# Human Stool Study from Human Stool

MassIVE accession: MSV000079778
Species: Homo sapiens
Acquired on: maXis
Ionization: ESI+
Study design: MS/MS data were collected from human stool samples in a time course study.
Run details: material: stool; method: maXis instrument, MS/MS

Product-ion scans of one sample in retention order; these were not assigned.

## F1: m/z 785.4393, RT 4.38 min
No.	peak_mz	height
1	99.047	18
2	128.072	13
3	133.094	15
4	146.103	12
5	155.079	12
6	175.125	12
7	180.108	20
8	181.050	16
9	190.093	26
10	217.098	13
11	229.116	12
12	231.113	12
13	283.071	12
14	288.123	12
15	301.156	13
16	303.183	17
17	317.118	12
18	351.178	39
19	352.196	12
20	369.125	13
21	397.189	68
22	398.186	25
23	491.086	14
24	603.251	13
25	782.385	13
26	783.272	13
27	783.467	19
28	785.436	999

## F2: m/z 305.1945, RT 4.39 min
No.	peak_mz	height
1	103.056	120
2	105.071	102
3	107.052	74
4	108.048	107
5	110.102	118
6	120.083	178
7	121.070	122
8	121.090	102
9	132.091	90
10	133.069	416
11	134.074	105
12	138.095	157
13	145.093	77
14	147.082	117
15	158.106	82
16	162.096	107
17	173.069	84
18	173.101	145
19	180.107	999
20	180.148	94
21	181.109	196
22	188.070	75
23	239.070	109
24	243.121	145
25	243.162	106
26	244.125	78
27	286.079	80
28	303.146	78

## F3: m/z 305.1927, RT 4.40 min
No.	peak_mz	height
1	105.074	67
2	107.049	49
3	108.084	49
4	119.088	46
5	120.084	126
6	121.071	67
7	121.093	105
8	124.078	59
9	131.087	68
10	133.067	131
11	134.069	57
12	136.114	60
13	138.096	133
14	145.071	49
15	147.078	60
16	149.098	56
17	162.098	83
18	163.116	50
19	166.090	57
20	180.107	999
21	181.109	133
22	191.108	54
23	227.072	62
24	233.072	60
25	242.127	52
26	243.117	117
27	244.123	95
28	245.128	49

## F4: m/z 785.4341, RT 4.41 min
No.	peak_mz	height
1	130.074	51
2	155.080	53
3	157.082	49
4	180.107	54
5	183.158	49
6	187.113	50
7	217.124	57
8	229.163	54
9	243.105	52
10	294.145	56
11	306.323	45
12	317.117	130
13	329.157	47
14	343.167	74
15	351.181	89
16	351.216	50
17	394.129	55
18	397.181	119
19	398.189	54
20	398.259	53
21	432.132	50
22	439.140	55
23	440.165	79
24	476.263	64
25	480.131	54
26	620.687	45
27	754.361	61
28	785.435	999

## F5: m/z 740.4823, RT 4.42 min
No.	peak_mz	height
1	120.083	154
2	133.089	999
3	136.078	214
4	177.117	505
5	180.105	232
6	184.133	146
7	190.084	153
8	219.130	137
9	221.141	237
10	225.106	122
11	243.068	122
12	244.061	137
13	244.133	122
14	265.174	150
15	305.192	180
16	317.117	142
17	351.177	174
18	397.189	147
19	398.197	130
20	497.240	130
21	542.286	126
22	548.213	128
23	580.246	152
24	723.457	364
25	737.216	163
26	737.288	128
27	738.323	143
28	740.479	265

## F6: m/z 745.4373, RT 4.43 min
No.	peak_mz	height
1	116.072	111
2	149.056	64
3	168.106	89
4	174.102	62
5	180.106	92
6	227.103	64
7	246.085	70
8	249.132	86
9	255.155	62
10	283.143	64
11	305.193	69
12	313.157	73
13	321.131	60
14	342.142	63
15	343.114	61
16	348.117	61
17	349.168	71
18	397.182	99
19	422.142	61
20	422.178	82
21	440.144	67
22	455.181	68
23	467.255	69
24	542.318	64
25	742.385	64
26	743.334	61
27	743.355	64
28	745.435	999

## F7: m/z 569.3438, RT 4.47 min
No.	peak_mz	height
1	101.074	252
2	102.056	300
3	120.083	386
4	130.066	330
5	137.067	400
6	147.046	252
7	166.094	386
8	180.105	899
9	183.117	636
10	187.085	261
11	197.136	325
12	211.110	277
13	215.143	302
14	231.176	369
15	232.027	328
16	235.106	355
17	243.145	321
18	323.132	328
19	325.110	280
20	331.166	254
21	339.177	999
22	340.178	267
23	373.115	292
24	392.134	271
25	406.206	252
26	407.194	298
27	419.128	252
28	437.259	261

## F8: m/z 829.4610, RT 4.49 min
No.	peak_mz	height
1	120.084	36
2	133.085	34
3	151.041	41
4	155.073	36
5	235.120	34
6	275.169	39
7	291.172	27
8	296.197	26
9	302.111	29
10	324.151	27
11	332.100	27
12	334.199	33
13	369.171	30
14	371.092	29
15	398.220	32
16	398.306	33
17	441.151	32
18	444.211	28
19	445.217	34
20	445.717	29
21	472.216	27
22	486.251	26
23	488.216	26
24	493.199	26
25	510.187	27
26	571.170	26
27	625.211	27
28	829.459	999

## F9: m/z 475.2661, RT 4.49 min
No.	peak_mz	height
1	120.082	140
2	123.056	100
3	125.071	134
4	153.070	104
5	168.106	116
6	171.080	134
7	180.069	104
8	180.105	621
9	181.109	94
10	183.083	296
11	187.086	101
12	261.160	95
13	281.095	138
14	284.099	92
15	299.110	842
16	300.113	216
17	315.129	102
18	317.120	874
19	318.121	279
20	319.128	108
21	329.095	98
22	346.147	99
23	350.178	266
24	413.107	95
25	442.115	131
26	459.125	105
27	460.124	185
28	475.268	999

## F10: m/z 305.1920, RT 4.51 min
No.	peak_mz	height
1	95.089	50
2	107.074	36
3	108.084	110
4	120.083	170
5	121.091	112
6	124.078	292
7	134.096	35
8	136.079	47
9	138.095	324
10	146.094	35
11	148.079	46
12	160.042	35
13	162.095	137
14	166.089	151
15	167.099	42
16	168.100	62
17	172.118	48
18	174.134	34
19	180.106	999
20	181.108	155
21	200.140	39
22	201.109	49
23	215.070	37
24	241.096	38
25	243.153	69
26	245.170	216
27	260.174	34
28	287.083	40

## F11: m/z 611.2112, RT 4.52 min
No.	peak_mz	height
1	129.058	42
2	137.063	16
3	151.045	17
4	153.021	183
5	171.032	20
6	177.057	119
7	179.037	32
8	180.105	51
9	195.031	115
10	219.032	42
11	245.051	30
12	263.060	51
13	264.066	17
14	281.068	22
15	285.081	15
16	303.093	999
17	303.178	16
18	304.095	260
19	305.100	27
20	345.107	37
21	369.105	27
22	370.109	16
23	395.118	23
24	413.133	34
25	426.209	16
26	431.143	16
27	444.220	36
28	609.305	24

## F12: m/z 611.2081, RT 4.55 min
No.	peak_mz	height
1	110.074	71
2	120.083	82
3	129.058	98
4	131.091	80
5	153.021	145
6	166.090	81
7	177.058	146
8	180.104	276
9	195.032	146
10	197.129	72
11	228.103	80
12	242.154	82
13	263.064	77
14	276.102	73
15	295.141	81
16	303.091	999
17	304.093	274
18	305.192	133
19	306.113	109
20	319.138	100
21	347.099	73
22	413.116	76
23	426.214	82
24	444.221	269
25	445.222	123
26	485.199	81
27	591.205	71
28	609.288	133

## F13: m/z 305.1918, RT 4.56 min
No.	peak_mz	height
1	95.086	46
2	106.067	18
3	108.083	135
4	109.087	21
5	110.098	18
6	120.083	131
7	121.090	142
8	122.098	29
9	124.078	197
10	125.081	24
11	134.100	23
12	136.078	22
13	138.093	233
14	148.077	20
15	162.095	127
16	163.094	24
17	166.089	193
18	167.094	31
19	168.103	23
20	180.105	999
21	181.106	117
22	182.116	21
23	217.174	23
24	231.132	25
25	232.134	31
26	245.168	162
27	246.169	30
28	305.191	24

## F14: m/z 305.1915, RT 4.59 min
No.	peak_mz	height
1	95.089	42
2	106.068	20
3	108.083	146
4	110.099	27
5	120.082	122
6	121.090	103
7	122.098	37
8	123.070	15
9	124.078	189
10	125.081	22
11	134.098	24
12	138.093	231
13	139.096	18
14	148.080	16
15	162.093	91
16	166.088	140
17	167.094	59
18	168.104	22
19	180.105	999
20	181.108	138
21	200.146	20
22	203.120	15
23	217.171	27
24	231.130	19
25	232.141	19
26	245.168	230
27	246.171	48
28	305.190	31

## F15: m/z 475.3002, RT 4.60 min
No.	peak_mz	height
1	105.070	49
2	120.082	336
3	121.086	44
4	126.059	70
5	138.055	65
6	166.086	56
7	168.101	42
8	180.105	182
9	181.115	44
10	189.094	46
11	219.151	161
12	228.109	42
13	229.159	999
14	230.160	209
15	244.102	47
16	247.151	42
17	254.096	49
18	281.099	55
19	290.104	90
20	299.111	129
21	300.113	67
22	307.132	99
23	317.120	128
24	318.121	52
25	376.232	57
26	440.131	90
27	443.149	51
28	458.144	110

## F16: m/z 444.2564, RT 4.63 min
No.	peak_mz	height
1	138.092	140
2	152.073	216
3	166.087	92
4	168.105	169
5	180.105	98
6	225.068	138
7	229.137	170
8	241.138	105
9	267.080	180
10	283.151	118
11	285.091	409
12	286.098	104
13	287.103	94
14	299.108	151
15	301.159	934
16	302.161	226
17	303.102	293
18	304.108	127
19	317.116	91
20	379.171	168
21	388.173	118
22	406.183	999
23	407.181	459
24	408.177	128
25	424.194	942
26	425.195	406
27	442.204	740
28	444.255	183

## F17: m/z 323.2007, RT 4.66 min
No.	peak_mz	height
1	95.089	47
2	108.083	657
3	109.085	107
4	111.056	51
5	120.082	48
6	121.090	73
7	124.078	138
8	135.083	35
9	138.094	203
10	145.054	37
11	148.077	37
12	150.094	74
13	156.104	134
14	158.097	31
15	162.091	66
16	166.089	193
17	167.096	49
18	168.105	348
19	169.105	48
20	179.120	33
21	180.068	32
22	180.105	999
23	181.107	137
24	218.118	50
25	231.129	54
26	245.167	185
27	246.173	64
28	305.192	53

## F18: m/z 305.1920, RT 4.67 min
No.	peak_mz	height
1	95.087	43
2	106.067	16
3	107.074	16
4	108.083	167
5	110.098	27
6	120.083	103
7	121.091	120
8	122.097	32
9	124.078	159
10	125.080	16
11	134.098	17
12	138.094	215
13	139.098	19
14	148.077	22
15	162.094	95
16	163.095	15
17	166.089	147
18	167.095	52
19	168.104	31
20	172.114	17
21	180.105	999
22	181.108	124
23	200.145	17
24	217.175	39
25	231.127	33
26	232.136	16
27	245.169	158
28	246.171	29

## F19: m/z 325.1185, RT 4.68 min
No.	peak_mz	height
1	97.031	38
2	107.085	33
3	108.083	850
4	109.086	128
5	110.097	40
6	120.082	101
7	121.091	50
8	124.077	168
9	127.040	46
10	136.078	35
11	138.093	160
12	145.051	79
13	150.095	40
14	156.105	170
15	162.094	49
16	166.089	313
17	167.094	57
18	168.105	513
19	169.109	32
20	180.104	999
21	181.107	169
22	198.116	37
23	217.170	44
24	232.137	75
25	245.168	232
26	246.169	39
27	247.175	31
28	305.193	64

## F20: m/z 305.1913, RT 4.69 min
No.	peak_mz	height
1	95.088	30
2	106.067	18
3	107.075	12
4	108.083	165
5	110.099	19
6	120.083	121
7	121.090	114
8	122.098	27
9	124.077	152
10	134.098	15
11	138.093	192
12	139.096	18
13	148.078	19
14	162.094	101
15	166.089	148
16	167.095	57
17	168.103	33
18	172.114	13
19	180.105	999
20	181.108	114
21	200.146	16
22	217.172	30
23	228.142	15
24	231.127	22
25	232.138	13
26	245.168	183
27	246.169	16
28	305.190	13

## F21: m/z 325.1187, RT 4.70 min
No.	peak_mz	height
1	95.088	45
2	108.083	741
3	109.086	85
4	120.082	106
5	121.091	49
6	122.098	39
7	124.078	110
8	125.080	44
9	126.092	30
10	134.101	50
11	138.093	184
12	150.094	75
13	156.103	111
14	157.106	33
15	162.095	56
16	166.088	196
17	167.092	86
18	168.103	432
19	169.107	61
20	172.116	51
21	180.104	999
22	181.107	154
23	198.115	34
24	218.121	91
25	232.138	34
26	245.168	194
27	246.169	66
28	305.190	60

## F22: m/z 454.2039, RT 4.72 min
No.	peak_mz	height
1	110.074	44
2	120.081	34
3	132.101	38
4	136.077	48
5	155.082	33
6	164.074	48
7	166.088	81
8	180.103	133
9	197.108	33
10	222.114	32
11	255.116	33
12	257.093	34
13	266.110	44
14	284.122	32
15	293.095	41
16	311.106	999
17	312.113	659
18	313.117	169
19	314.126	44
20	329.117	785
21	330.124	885
22	331.127	236
23	355.288	32
24	383.283	39
25	401.046	37
26	419.053	41
27	436.187	81
28	454.203	220

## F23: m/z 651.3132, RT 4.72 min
No.	peak_mz	height
1	140.072	165
2	166.088	498
3	168.103	96
4	174.057	133
5	180.102	262
6	261.128	149
7	289.160	113
8	297.125	149
9	305.189	360
10	307.166	106
11	313.123	274
12	337.122	986
13	338.128	577
14	339.138	595
15	340.144	212
16	369.147	258
17	370.152	118
18	371.164	217
19	385.144	122
20	478.205	999
21	479.209	520
22	480.217	135
23	481.214	98
24	510.229	270
25	601.271	112
26	619.283	811
27	620.288	311
28	651.312	121

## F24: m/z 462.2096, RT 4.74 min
No.	peak_mz	height
1	120.084	76
2	130.067	92
3	136.076	97
4	138.089	81
5	157.135	73
6	164.073	225
7	164.109	88
8	165.075	90
9	166.084	76
10	179.033	71
11	180.104	999
12	181.106	117
13	182.083	77
14	221.109	163
15	232.134	141
16	293.134	107
17	294.141	293
18	295.147	103
19	303.090	139
20	305.191	84
21	317.114	75
22	337.126	89
23	418.209	72
24	428.095	168
25	442.219	86
26	446.102	94
27	460.237	88
28	462.215	179

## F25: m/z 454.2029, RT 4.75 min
No.	peak_mz	height
1	120.079	122
2	147.107	94
3	150.093	88
4	164.072	291
5	166.088	136
6	180.103	556
7	197.107	105
8	206.123	106
9	246.117	100
10	255.120	171
11	266.107	87
12	275.115	87
13	276.127	93
14	305.094	91
15	311.106	999
16	312.112	661
17	313.118	199
18	329.117	874
19	330.123	880
20	331.124	286
21	390.148	92
22	401.042	98
23	418.101	99
24	434.140	92
25	436.123	90
26	436.190	153
27	452.173	105
28	454.200	301

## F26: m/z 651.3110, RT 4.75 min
No.	peak_mz	height
1	166.086	404
2	174.059	143
3	180.104	999
4	243.108	144
5	271.101	137
6	285.125	167
7	305.188	622
8	306.186	178
9	307.174	169
10	309.127	142
11	313.126	299
12	337.122	605
13	338.128	599
14	339.137	664
15	339.203	155
16	340.142	159
17	341.159	181
18	345.147	144
19	369.149	160
20	371.158	264
21	385.142	146
22	478.198	830
23	479.210	329
24	481.226	162
25	510.223	148
26	619.282	692
27	620.295	279
28	621.287	171

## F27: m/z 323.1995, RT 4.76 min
No.	peak_mz	height
1	95.088	66
2	108.082	902
3	109.085	60
4	110.098	48
5	120.082	66
6	121.090	62
7	122.098	65
8	124.077	78
9	136.080	41
10	138.093	251
11	139.079	45
12	148.079	49
13	150.092	95
14	156.103	126
15	162.090	61
16	164.077	54
17	166.087	217
18	167.090	55
19	168.103	491
20	169.106	77
21	180.104	999
22	181.106	92
23	196.104	42
24	198.111	44
25	245.167	223
26	246.172	47
27	271.121	64
28	305.186	59

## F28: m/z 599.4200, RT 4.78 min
No.	peak_mz	height
1	120.083	105
2	125.068	94
3	133.086	90
4	136.075	258
5	157.133	340
6	166.087	98
7	171.150	143
8	180.104	370
9	181.105	99
10	185.129	846
11	185.165	143
12	186.136	205
13	187.146	134
14	199.143	99
15	199.182	218
16	213.163	273
17	227.174	114
18	239.179	187
19	284.198	999
20	285.203	251
21	292.097	296
22	298.211	143
23	397.286	338
24	417.710	89
25	420.111	106
26	438.120	99
27	472.246	164
28	510.370	112

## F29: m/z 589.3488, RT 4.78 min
No.	peak_mz	height
1	116.071	251
2	120.082	256
3	129.101	345
4	133.087	439
5	137.063	194
6	155.074	224
7	168.104	212
8	177.111	227
9	180.103	999
10	190.081	193
11	201.128	275
12	212.089	199
13	215.135	224
14	227.175	205
15	243.126	314
16	276.141	193
17	283.113	191
18	285.100	202
19	297.160	236
20	305.188	325
21	327.165	236
22	335.143	196
23	396.155	229
24	438.228	199
25	573.279	197
26	586.810	256
27	587.263	265
28	587.326	197

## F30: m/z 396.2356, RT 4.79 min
No.	peak_mz	height
1	118.066	150
2	119.064	56
3	126.093	102
4	131.075	78
5	138.091	102
6	144.081	76
7	150.089	59
8	162.088	62
9	164.072	118
10	166.089	108
11	178.117	61
12	180.104	999
13	181.107	133
14	190.089	424
15	191.090	76
16	229.105	63
17	235.115	62
18	271.146	109
19	272.131	223
20	273.131	92
21	275.151	59
22	286.032	221
23	288.029	64
24	304.037	62
25	351.174	519
26	352.172	255
27	353.179	60
28	377.118	77

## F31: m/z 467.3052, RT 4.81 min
No.	peak_mz	height
1	110.073	188
2	126.091	178
3	138.089	222
4	147.117	225
5	156.078	192
6	160.079	194
7	165.019	169
8	166.088	164
9	174.096	193
10	180.103	999
11	181.105	186
12	193.091	189
13	202.087	289
14	213.170	204
15	244.100	210
16	273.151	181
17	277.114	199
18	288.094	268
19	326.162	258
20	389.267	167
21	402.157	306
22	407.287	248
23	408.106	225
24	420.157	755
25	438.172	430
26	447.091	172
27	448.119	176
28	450.122	192

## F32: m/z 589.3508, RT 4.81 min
No.	peak_mz	height
1	110.070	261
2	111.043	222
3	120.083	290
4	133.084	428
5	151.077	228
6	166.053	234
7	166.084	370
8	167.086	261
9	168.101	349
10	177.111	307
11	177.143	226
12	180.103	999
13	201.122	240
14	272.105	232
15	274.132	238
16	283.133	286
17	290.071	226
18	300.086	290
19	384.148	257
20	396.123	230
21	396.168	244
22	434.231	222
23	460.210	372
24	468.226	324
25	552.128	234
26	571.251	334
27	587.253	267
28	587.286	238

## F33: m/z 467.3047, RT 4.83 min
No.	peak_mz	height
1	123.046	153
2	150.059	169
3	156.077	232
4	166.086	327
5	168.105	162
6	180.104	921
7	188.070	182
8	189.948	154
9	202.087	185
10	230.147	202
11	243.150	474
12	258.108	197
13	262.108	199
14	274.131	158
15	276.174	190
16	303.175	970
17	308.150	191
18	326.161	242
19	343.167	210
20	402.150	206
21	420.160	999
22	421.159	230
23	429.103	184
24	438.173	367
25	448.086	171
26	449.102	171
27	450.162	161
28	451.257	173

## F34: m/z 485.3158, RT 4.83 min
No.	peak_mz	height
1	110.070	313
2	139.077	264
3	159.120	280
4	166.085	293
5	168.099	241
6	173.135	450
7	179.114	250
8	180.104	999
9	181.047	283
10	181.099	264
11	194.086	211
12	196.101	236
13	199.149	258
14	201.128	277
15	201.166	242
16	213.161	250
17	215.144	308
18	223.147	244
19	230.118	249
20	231.177	294
21	285.226	223
22	306.185	324
23	340.142	253
24	345.150	217
25	353.245	277
26	371.259	345
27	449.095	234
28	466.151	223

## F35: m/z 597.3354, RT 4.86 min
No.	peak_mz	height
1	124.076	13
2	126.092	22
3	136.079	15
4	136.114	16
5	138.095	19
6	148.072	13
7	163.039	14
8	166.089	13
9	168.106	18
10	169.135	13
11	173.134	15
12	180.104	999
13	181.106	117
14	202.112	15
15	245.082	15
16	275.142	396
17	276.141	78
18	292.103	23
19	293.153	113
20	294.153	16
21	303.174	14
22	305.188	91
23	306.192	15
24	579.327	37
25	580.326	15
26	594.183	14
27	595.177	13
28	597.340	77

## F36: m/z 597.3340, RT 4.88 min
No.	peak_mz	height
1	120.081	20
2	126.092	29
3	133.067	19
4	137.061	19
5	138.091	22
6	162.096	21
7	163.041	23
8	176.103	18
9	180.103	999
10	181.107	141
11	219.108	18
12	257.097	19
13	258.118	19
14	275.141	448
15	275.241	20
16	276.141	41
17	292.104	19
18	293.153	171
19	294.155	24
20	303.182	22
21	305.190	81
22	306.198	28
23	434.226	18
24	471.200	19
25	579.331	70
26	580.321	23
27	594.336	23
28	597.334	78

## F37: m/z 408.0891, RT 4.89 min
No.	peak_mz	height
1	120.081	38
2	131.045	24
3	136.080	27
4	180.101	57
5	201.127	27
6	210.112	30
7	230.043	37
8	258.035	205
9	259.033	69
10	260.032	92
11	266.094	26
12	286.029	999
13	287.031	195
14	288.026	314
15	289.028	51
16	304.039	341
17	305.045	39
18	306.035	72
19	332.071	37
20	362.046	56
21	364.046	40
22	371.110	29
23	374.079	58
24	375.089	33
25	381.219	26
26	392.095	46
27	406.244	55
28	408.090	43

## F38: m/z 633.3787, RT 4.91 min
No.	peak_mz	height
1	120.083	337
2	133.087	415
3	157.130	101
4	177.112	202
5	180.104	198
6	185.129	113
7	185.165	583
8	191.119	189
9	213.161	999
10	214.163	186
11	219.114	256
12	227.175	109
13	237.124	407
14	287.159	123
15	308.156	114
16	309.164	103
17	318.184	139
18	326.244	401
19	327.245	114
20	329.119	102
21	343.166	754
22	344.172	345
23	369.291	137
24	397.282	189
25	431.267	105
26	432.267	117
27	468.246	111
28	469.268	173

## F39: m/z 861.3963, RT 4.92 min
No.	peak_mz	height
1	120.085	551
2	130.064	403
3	136.077	681
4	155.068	211
5	158.092	267
6	159.091	363
7	180.104	410
8	181.103	263
9	185.100	282
10	191.118	216
11	197.104	239
12	200.147	276
13	216.081	201
14	229.133	252
15	276.123	229
16	317.130	250
17	326.136	203
18	344.153	207
19	369.141	275
20	387.193	299
21	407.238	263
22	417.194	218
23	470.221	211
24	530.267	213
25	582.230	218
26	852.390	244
27	857.390	233
28	861.400	999

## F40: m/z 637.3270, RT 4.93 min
No.	peak_mz	height
1	180.102	29
2	271.145	23
3	329.149	12
4	343.166	387
5	344.174	999
6	345.177	211
7	346.180	19
8	468.249	27
9	469.260	194
10	470.262	60
11	471.269	16
12	512.241	127
13	513.244	46
14	637.326	287

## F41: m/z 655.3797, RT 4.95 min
No.	peak_mz	height
1	111.046	66
2	113.061	77
3	131.071	71
4	133.086	272
5	138.094	57
6	155.072	121
7	177.111	173
8	180.103	224
9	181.100	91
10	187.112	63
11	210.110	56
12	239.150	64
13	287.147	79
14	303.144	57
15	305.190	64
16	313.121	121
17	331.132	93
18	340.124	60
19	375.207	58
20	409.237	60
21	438.208	119
22	456.214	999
23	457.219	229
24	468.188	57
25	492.764	57
26	653.223	60
27	653.311	61
28	653.363	63

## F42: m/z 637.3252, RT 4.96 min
No.	peak_mz	height
1	133.060	11
2	180.100	34
3	231.066	11
4	257.129	14
5	271.142	17
6	285.160	14
7	299.173	25
8	303.164	18
9	329.151	21
10	331.159	14
11	332.168	15
12	343.166	412
13	344.173	999
14	344.250	12
15	345.176	292
16	346.179	45
17	396.235	11
18	468.248	32
19	469.257	170
20	470.262	69
21	471.266	20
22	510.225	24
23	511.219	17
24	512.237	157
25	513.242	44
26	514.229	15
27	635.301	15
28	637.324	347

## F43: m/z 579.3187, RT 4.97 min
No.	peak_mz	height
1	120.081	15
2	121.085	11
3	126.092	32
4	138.093	11
5	180.102	999
6	181.104	124
7	182.105	12
8	275.139	108
9	276.143	27
10	305.186	49
11	306.188	16

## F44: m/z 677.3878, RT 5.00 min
No.	peak_mz	height
1	112.085	206
2	120.080	453
3	125.060	145
4	130.063	259
5	131.069	223
6	133.086	999
7	136.076	582
8	137.056	176
9	155.067	216
10	159.090	277
11	160.095	154
12	177.110	466
13	180.101	313
14	186.078	155
15	191.114	178
16	209.093	144
17	239.146	177
18	241.127	142
19	275.129	143
20	294.116	161
21	296.189	165
22	319.162	145
23	331.175	168
24	375.206	152
25	456.212	154
26	674.288	161
27	675.275	149
28	675.327	190

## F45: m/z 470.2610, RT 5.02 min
No.	peak_mz	height
1	110.071	47
2	124.074	34
3	126.090	41
4	152.072	48
5	156.075	66
6	166.085	180
7	178.084	56
8	180.099	119
9	181.103	33
10	182.096	30
11	271.141	32
12	272.145	52
13	285.158	69
14	286.162	29
15	303.166	36
16	327.170	29
17	343.160	27
18	344.170	358
19	345.179	999
20	346.126	23
21	346.182	277
22	346.254	24
23	347.129	24
24	347.184	30
25	432.124	25
26	450.126	24
27	468.243	88
28	470.262	293

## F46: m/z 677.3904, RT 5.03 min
No.	peak_mz	height
1	112.086	245
2	113.088	179
3	115.085	214
4	120.080	999
5	130.066	286
6	133.086	421
7	136.075	599
8	137.059	187
9	155.070	420
10	159.090	485
11	166.088	426
12	167.090	204
13	177.102	263
14	180.100	730
15	190.090	189
16	198.117	181
17	201.107	207
18	233.092	224
19	283.171	237
20	285.153	202
21	303.171	251
22	305.182	189
23	341.143	184
24	387.099	181
25	452.154	208
26	613.344	315
27	660.171	216
28	675.266	233

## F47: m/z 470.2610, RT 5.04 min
No.	peak_mz	height
1	108.079	44
2	110.070	93
3	124.075	46
4	126.091	59
5	136.075	60
6	156.074	133
7	166.084	237
8	167.090	53
9	178.085	44
10	180.099	248
11	229.150	54
12	256.061	63
13	271.140	44
14	285.156	131
15	303.174	50
16	327.171	43
17	329.144	60
18	343.163	191
19	344.170	999
20	345.177	972
21	346.133	51
22	346.179	220
23	414.114	56
24	432.115	44
25	450.130	72
26	468.249	83
27	468.313	71
28	470.261	368

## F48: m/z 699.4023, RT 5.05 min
No.	peak_mz	height
1	99.041	364
2	109.063	294
3	111.042	672
4	125.058	290
5	129.100	403
6	130.065	445
7	133.084	999
8	137.059	327
9	155.066	317
10	162.087	311
11	165.051	343
12	168.100	427
13	177.112	526
14	180.099	723
15	188.074	403
16	203.062	290
17	229.156	329
18	275.174	290
19	281.086	452
20	293.185	308
21	305.178	475
22	322.130	338
23	331.117	306
24	375.201	313
25	463.244	334
26	500.181	315
27	696.361	304
28	697.278	315

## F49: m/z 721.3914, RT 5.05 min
No.	peak_mz	height
1	111.043	80
2	133.084	153
3	155.068	59
4	168.098	61
5	180.102	291
6	181.101	70
7	273.123	64
8	280.105	58
9	287.143	74
10	293.187	63
11	303.175	86
12	305.180	101
13	321.180	107
14	322.174	78
15	349.179	79
16	358.131	59
17	393.207	79
18	398.163	73
19	400.160	60
20	418.207	65
21	426.136	66
22	437.231	127
23	481.259	98
24	525.279	71
25	718.373	177
26	718.874	154
27	719.381	102
28	721.391	999

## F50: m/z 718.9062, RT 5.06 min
No.	peak_mz	height
1	110.071	201
2	113.062	235
3	130.061	294
4	133.086	775
5	155.070	319
6	177.112	541
7	180.097	312
8	195.085	214
9	199.094	232
10	262.139	211
11	273.126	234
12	303.166	203
13	305.108	227
14	321.179	203
15	331.173	252
16	343.168	237
17	349.177	342
18	351.172	317
19	376.192	320
20	397.175	386
21	397.240	278
22	398.160	999
23	400.138	247
24	417.161	206
25	437.237	523
26	481.256	585
27	525.287	299
28	717.200	539

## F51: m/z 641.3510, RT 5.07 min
No.	peak_mz	height
1	108.080	57
2	126.090	95
3	136.074	25
4	150.090	197
5	151.092	29
6	168.101	543
7	169.103	63
8	170.107	11
9	178.085	347
10	179.088	39
11	180.099	48
12	196.095	305
13	197.098	27
14	233.162	23
15	261.157	38
16	275.173	360
17	276.177	68
18	285.158	24
19	293.184	212
20	294.187	39
21	303.168	684
22	304.172	141
23	305.171	20
24	319.131	15
25	321.179	999
26	322.182	224
27	323.185	32
